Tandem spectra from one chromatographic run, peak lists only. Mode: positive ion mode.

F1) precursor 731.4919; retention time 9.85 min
moz:663.4163 height:4
moz:663.4595 height:5
moz:664.4584 height:5
moz:685.4307 height:4
moz:686.4362 height:80
moz:687.4425 height:100
moz:688.4464 height:31
moz:689.4492 height:9
moz:728.4609 height:6
moz:731.4890 height:41

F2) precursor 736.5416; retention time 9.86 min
moz:439.1945 height:30
moz:440.1950 height:13
moz:444.2004 height:15
moz:497.2688 height:18
moz:551.3268 height:45
moz:607.3961 height:43
moz:608.3896 height:21
moz:648.4229 height:14
moz:663.4594 height:96
moz:664.4561 height:48
moz:711.9156 height:15
moz:720.4043 height:15
moz:732.4813 height:15
moz:736.5374 height:100

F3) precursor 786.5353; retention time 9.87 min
moz:123.0923 height:20
moz:124.0861 height:100
moz:125.0817 height:30
moz:327.0761 height:7
moz:383.1364 height:6
moz:439.2027 height:11
moz:495.2660 height:16
moz:496.2677 height:5
moz:551.3289 height:14
moz:552.3323 height:7
moz:607.3887 height:10
moz:663.4545 height:37
moz:664.4596 height:18
moz:786.5339 height:7

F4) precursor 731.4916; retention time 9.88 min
moz:439.2065 height:5
moz:495.2670 height:4
moz:551.3387 height:8
moz:663.4686 height:11
moz:664.4583 height:5
moz:685.4249 height:4
moz:686.4403 height:90
moz:687.4417 height:100
moz:688.4435 height:20
moz:689.4174 height:4
moz:728.2406 height:3
moz:728.4716 height:10
moz:729.4818 height:4
moz:731.4914 height:47

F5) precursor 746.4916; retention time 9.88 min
moz:83.0597 height:40
moz:87.0898 height:13
moz:327.0760 height:14
moz:383.1382 height:24
moz:439.2044 height:47
moz:440.2071 height:27
moz:495.2639 height:49
moz:496.2700 height:16
moz:551.3309 height:15
moz:607.3959 height:30
moz:608.4034 height:16
moz:663.4563 height:100
moz:664.4655 height:37
moz:685.4318 height:20

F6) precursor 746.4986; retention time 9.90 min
moz:83.0583 height:59
moz:84.0623 height:30
moz:383.1399 height:35
moz:439.1989 height:42
moz:495.2678 height:46
moz:551.3297 height:30
moz:607.3802 height:22
moz:663.4495 height:100
moz:664.4617 height:65
moz:665.4489 height:19
moz:667.7728 height:20
moz:679.5099 height:14
moz:683.5594 height:15
moz:685.4518 height:15

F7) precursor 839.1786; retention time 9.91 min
moz:174.1011 height:19
moz:175.1049 height:17
moz:177.1642 height:18
moz:223.0629 height:22
moz:267.0006 height:16
moz:283.0376 height:16
moz:316.8363 height:19
moz:372.1042 height:37
moz:501.5103 height:16
moz:611.4043 height:24
moz:770.7952 height:19
moz:835.2065 height:17
moz:836.8886 height:24
moz:839.1733 height:100

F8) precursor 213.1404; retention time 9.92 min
moz:145.0396 height:18
moz:171.1273 height:14
moz:201.9593 height:20
moz:213.1398 height:100

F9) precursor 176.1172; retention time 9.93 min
moz:116.1058 height:87
moz:153.9292 height:58
moz:176.1198 height:100

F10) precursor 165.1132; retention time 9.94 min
moz:83.0643 height:9
moz:124.0884 height:30
moz:125.0793 height:7
moz:137.1129 height:8
moz:147.0930 height:12
moz:148.0857 height:9
moz:165.1107 height:100

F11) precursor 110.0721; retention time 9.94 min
moz:93.0432 height:6
moz:97.0119 height:8
moz:110.0697 height:100

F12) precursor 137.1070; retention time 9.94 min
moz:96.0810 height:22
moz:121.0783 height:29
moz:137.1081 height:100

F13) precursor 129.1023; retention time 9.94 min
moz:128.0766 height:21
moz:129.1019 height:100
moz:129.2036 height:3

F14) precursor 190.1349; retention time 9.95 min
moz:123.0803 height:48
moz:163.1190 height:28
moz:190.1331 height:100

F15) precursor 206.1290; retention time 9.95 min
moz:80.9457 height:100
moz:111.0932 height:43
moz:123.0881 height:53
moz:161.0232 height:50
moz:165.1184 height:49
moz:189.0831 height:66
moz:190.0549 height:64

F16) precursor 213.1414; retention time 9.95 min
moz:111.1145 height:11
moz:127.0313 height:5
moz:143.1205 height:9
moz:147.0509 height:11
moz:153.1634 height:17
moz:166.1300 height:12
moz:170.1953 height:9
moz:195.1279 height:3
moz:195.1648 height:7
moz:196.1488 height:2
moz:196.2153 height:4
moz:198.1103 height:7
moz:213.1407 height:100

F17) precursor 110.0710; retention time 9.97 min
moz:99.5122 height:5
moz:110.0712 height:100

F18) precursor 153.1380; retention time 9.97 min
moz:96.0518 height:5
moz:108.0515 height:5
moz:110.0705 height:5
moz:133.9282 height:6
moz:153.1369 height:100

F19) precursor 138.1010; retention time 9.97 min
moz:118.9604 height:12
moz:121.0775 height:17
moz:138.1028 height:100

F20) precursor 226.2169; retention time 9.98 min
moz:90.9761 height:99
moz:127.9720 height:39
moz:138.1009 height:33
moz:138.9689 height:55
moz:142.9852 height:40
moz:143.9579 height:100
moz:145.9552 height:31
moz:155.9620 height:32
moz:161.9705 height:90
moz:167.1863 height:44
moz:183.9621 height:75
moz:184.9898 height:33
moz:186.9554 height:37
moz:186.9794 height:41

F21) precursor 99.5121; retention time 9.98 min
moz:74.9364 height:16
moz:78.9966 height:28
moz:79.9967 height:16
moz:83.0834 height:12
moz:83.9969 height:47
moz:85.9929 height:10
moz:88.0041 height:89
moz:89.0007 height:69
moz:91.0053 height:11
moz:92.0087 height:16
moz:92.9455 height:11
moz:97.0103 height:100
moz:98.0045 height:40

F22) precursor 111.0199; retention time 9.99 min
moz:78.9979 height:9
moz:87.0052 height:3
moz:88.0033 height:36
moz:89.0041 height:4
moz:91.0087 height:10
moz:96.0083 height:5
moz:97.0089 height:38
moz:98.0050 height:9
moz:98.9649 height:4
moz:100.0121 height:54
moz:101.0093 height:5
moz:106.0166 height:6
moz:109.0191 height:13
moz:111.0196 height:100

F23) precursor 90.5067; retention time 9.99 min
moz:74.9332 height:3
moz:77.9388 height:4
moz:77.9983 height:17
moz:78.9982 height:35
moz:79.9969 height:19
moz:81.9340 height:6
moz:87.0042 height:27
moz:88.0036 height:100
moz:88.0254 height:6
moz:89.0017 height:26

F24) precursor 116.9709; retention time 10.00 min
moz:74.9381 height:17
moz:99.9669 height:16
moz:102.9424 height:13
moz:105.9324 height:21
moz:112.9913 height:14
moz:113.9609 height:10
moz:116.9712 height:100

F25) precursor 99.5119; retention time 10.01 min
moz:78.9992 height:39
moz:83.9998 height:21
moz:84.9939 height:22
moz:87.0056 height:21
moz:87.9403 height:4
moz:88.0030 height:100
moz:89.0027 height:55
moz:90.0060 height:11
moz:95.1150 height:6
moz:97.0094 height:48
moz:98.0031 height:67

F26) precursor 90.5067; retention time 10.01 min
moz:77.9974 height:13
moz:78.9989 height:17
moz:79.9949 height:12
moz:82.9981 height:20
moz:83.9966 height:12
moz:84.9950 height:16
moz:87.0034 height:100
moz:88.0038 height:54
moz:88.0241 height:12
moz:88.0890 height:3
moz:89.0011 height:32

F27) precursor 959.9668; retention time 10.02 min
moz:211.9715 height:100
moz:281.9418 height:55
moz:398.7826 height:69
moz:402.7663 height:63
moz:509.7140 height:59
moz:510.7811 height:54
moz:547.2017 height:85
moz:557.2040 height:76
moz:711.2791 height:52
moz:777.6586 height:57
moz:780.8738 height:77
moz:785.6771 height:87
moz:793.7170 height:92
moz:855.6692 height:64

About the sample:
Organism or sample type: Homo sapiens
Mass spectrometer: maXis
Preparation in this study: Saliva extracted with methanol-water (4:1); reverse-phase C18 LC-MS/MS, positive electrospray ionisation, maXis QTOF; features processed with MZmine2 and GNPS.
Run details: method: C18 reverse phase, ESI positive, maXis; material: saliva; clinical group: healthy, caries free; extract: methanol-water (4:1); dentition stage: Mixed
Title: Children Saliva
Repository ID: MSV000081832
